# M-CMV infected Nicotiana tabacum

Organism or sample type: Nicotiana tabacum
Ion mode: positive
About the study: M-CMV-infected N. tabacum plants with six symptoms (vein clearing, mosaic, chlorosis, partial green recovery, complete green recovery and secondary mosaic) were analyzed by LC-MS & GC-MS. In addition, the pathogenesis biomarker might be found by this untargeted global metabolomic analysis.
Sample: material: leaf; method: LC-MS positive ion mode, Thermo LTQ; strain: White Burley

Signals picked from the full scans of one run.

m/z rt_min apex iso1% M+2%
997.6 5.82 3.0e4 - -
807.9 5.82 1.8e4 - -
835.9 5.82 1.7e4 - -
791.2 5.82 1.7e4 - -
357.3 5.82 1.4e4 - -
624.4 5.82 1.3e4 - -
337.4 5.82 1.3e4 - -
496.7 5.82 1.3e4 - -
941.9 5.83 3.6e4 78 -
931.7 5.83 2.7e4 79 -
795.8 5.83 1.3e4 - -
958.0 5.83 1.2e4 - -
935.8 5.84 6.4e4 74 -
930.1 5.84 3.6e4 - -
626.2 5.84 3.2e4 - -
953.3 5.84 2.3e4 - -
836.8 5.84 1.8e4 - -
997.0 5.84 1.6e4 - -
457.7 5.84 1.4e4 - -
660.6 5.84 1.2e4 - -
782.7 5.85 4.9e4 - -
122.8 5.85 4.7e4 - -
408.3 5.85 3.8e4 - -
742.4 5.85 2.5e4 - -
882.9 5.85 2.2e4 - -
101.0 5.85 2.2e4 - -
854.8 5.85 2.0e4 - -
192.7 5.85 2.0e4 - -
810.7 5.85 1.6e4 - -
868.1 5.85 1.6e4 - -
867.0 5.85 1.6e4 - -
359.7 5.85 1.5e4 - -
847.7 5.85 1.5e4 - -
822.5 5.85 1.4e4 - -
608.6 5.85 1.4e4 - -
166.0 5.85 1.3e4 - -
228.2 5.85 3.7e4 25 -
839.1 5.85 2.7e4 - -
924.7 5.85 1.9e4 - -
852.8 5.85 1.8e4 - -
195.0 5.85 1.4e4 - -
820.7 5.85 1.4e4 - -
244.2 5.85 1.4e4 - -
366.5 5.86 5.6e4 - -
440.3 5.86 4.6e4 25 -
925.8 5.86 2.4e4 - -
892.2 5.86 2.3e4 - -
854.3 5.86 2.1e4 - -
915.7 5.86 1.7e4 - -
365.4 5.86 1.7e4 - -
323.3 5.86 1.5e4 - -
971.8 5.86 1.2e4 - -
812.3 5.86 1.2e4 - -
360.3 5.87 4.5e4 - -
469.6 5.87 4.4e4 41 -
813.8 5.87 3.9e4 - -
775.8 5.87 2.9e4 - -
160.3 5.87 2.9e4 - -
774.8 5.87 2.5e4 - -
913.7 5.87 2.0e4 79 -
288.3 5.87 1.8e4 - -
999.6 5.87 1.7e4 - -
462.9 5.87 1.6e4 - -
446.7 5.87 1.6e4 - -
900.0 5.87 1.6e4 - -
769.5 5.87 1.3e4 - -
916.1 5.87 1.2e4 - -
463.9 5.88 3.7e4 - -
930.6 5.88 3.0e4 - -
465.0 5.88 2.3e4 - -
878.7 5.88 2.3e4 - -
640.7 5.88 1.6e4 - -
765.0 5.88 1.6e4 - -
445.5 5.88 1.5e4 - -
839.8 5.88 1.3e4 - -
868.7 5.88 1.3e4 - -
776.1 5.88 5.3e4 56 -
800.7 5.88 4.1e4 74 -
636.5 5.88 3.1e4 - -
900.8 5.88 2.5e4 - -
136.0 5.88 1.4e4 - -
764.5 5.88 1.4e4 - -
639.8 5.88 1.3e4 - -
367.5 5.89 5.0e4 18 -
362.4 5.89 4.5e4 40 -
641.7 5.89 3.7e4 42 -
90.1 5.89 2.4e4 - -
361.4 5.89 2.2e4 - -
849.8 5.89 2.1e4 - -
644.8 5.89 1.4e4 - -
816.9 5.89 1.2e4 - -
721.9 5.90 2.2e4 - -
783.5 5.90 2.2e4 - -
827.5 5.90 1.5e4 - -
191.1 5.90 1.4e4 - -
833.3 5.90 1.4e4 - -
334.3 5.90 1.3e4 - -
740.8 5.90 1.2e4 - -
193.0 5.90 2.0e4 - -
808.4 5.90 1.5e4 - -
114.9 5.90 1.5e4 - -
861.8 5.90 1.3e4 - -
905.9 5.91 5.1e4 - -
823.0 5.91 2.3e4 - -
923.8 5.91 1.9e4 - -
885.0 5.91 1.9e4 - -
950.7 5.91 1.8e4 80 -
151.1 5.91 1.7e4 - -
879.6 5.92 4.8e4 - -
902.7 5.92 4.7e4 - -
122.9 5.92 3.6e4 - -
870.8 5.92 3.6e4 - -
851.9 5.92 3.3e4 - -
803.8 5.92 3.3e4 - -
666.7 5.92 3.2e4 - -
643.8 5.92 2.2e4 - -
846.7 5.92 2.0e4 - -
789.9 5.92 1.8e4 - -
788.8 5.92 1.8e4 - -
983.9 5.92 1.7e4 - -
970.5 5.92 1.6e4 - -
552.5 5.92 1.3e4 - -
599.2 5.92 1.3e4 - -
963.6 5.92 1.2e4 - -
158.9 5.93 6.9e4 - -
437.6 5.93 6.5e4 26 13
227.0 5.93 4.9e4 - -
568.5 5.93 4.8e4 42 -
881.2 5.93 4.8e4 61 -
852.5 5.93 3.3e4 61 -
869.8 5.93 2.8e4 - -
300.6 5.93 2.2e4 - -
118.4 5.93 2.1e4 - -
703.5 5.93 1.9e4 - -
551.6 5.93 1.9e4 - -
684.5 5.93 1.7e4 - -
640.5 5.93 1.7e4 - -
689.8 5.93 1.5e4 - -
621.5 5.93 1.4e4 - -
622.7 5.93 1.4e4 - -
216.4 5.93 1.3e4 - -
856.7 5.93 1.3e4 - -
811.8 5.94 3.5e4 49 -
278.5 5.94 3.2e4 - -
295.7 5.94 2.7e4 - -
900.6 5.94 2.2e4 - -
94.1 5.94 1.6e4 - -
824.8 5.94 1.6e4 - -
639.5 5.94 1.5e4 - -
683.6 5.94 1.3e4 - -
637.8 5.94 3.3e4 - -
975.6 5.94 3.1e4 82 -
804.8 5.94 3.0e4 69 -
667.8 5.94 3.0e4 - -
931.0 5.94 2.8e4 - -
294.9 5.94 2.7e4 - -
854.1 5.94 2.5e4 - -
837.7 5.94 2.1e4 - -
862.8 5.94 2.0e4 - -
688.7 5.94 1.8e4 - -
768.3 5.94 1.8e4 - -
311.2 5.94 1.7e4 - -
808.8 5.94 1.6e4 - -
984.9 5.94 1.6e4 - -
857.8 5.94 1.5e4 79 -
236.3 5.94 1.4e4 - -
157.1 5.94 1.2e4 - -
654.6 5.94 1.2e4 - -
705.9 5.95 4.5e4 44 27
765.9 5.95 3.3e4 - -
455.5 5.95 3.3e4 - -
679.7 5.95 2.8e4 - -
848.7 5.95 2.2e4 - -
648.6 5.95 1.4e4 - -
312.3 5.95 1.4e4 - -
826.6 5.95 1.3e4 - -
680.2 5.96 5.9e4 42 30
939.9 5.96 5.5e4 45 -
880.5 5.96 5.1e4 - -
876.7 5.96 5.0e4 83 -
850.7 5.96 3.2e4 - -
685.6 5.96 2.7e4 - -
933.9 5.96 2.4e4 - -
934.7 5.96 2.3e4 - -
882.5 5.96 1.8e4 84 -
118.1 5.96 1.6e4 - -
450.4 5.96 1.5e4 - -
822.0 5.96 1.5e4 - -
762.8 5.96 1.4e4 - -
958.4 5.96 1.3e4 60 -
915.7 5.96 1.2e4 - -
645.8 5.96 1.2e4 - -
770.5 5.96 1.2e4 - -
381.4 5.96 7.1e4 - -
663.6 5.96 5.8e4 59 29
306.5 5.96 4.0e4 - -
988.4 5.96 2.0e4 - -
369.4 5.96 2.0e4 - -
307.4 5.96 1.4e4 - -
781.9 5.96 1.4e4 - -
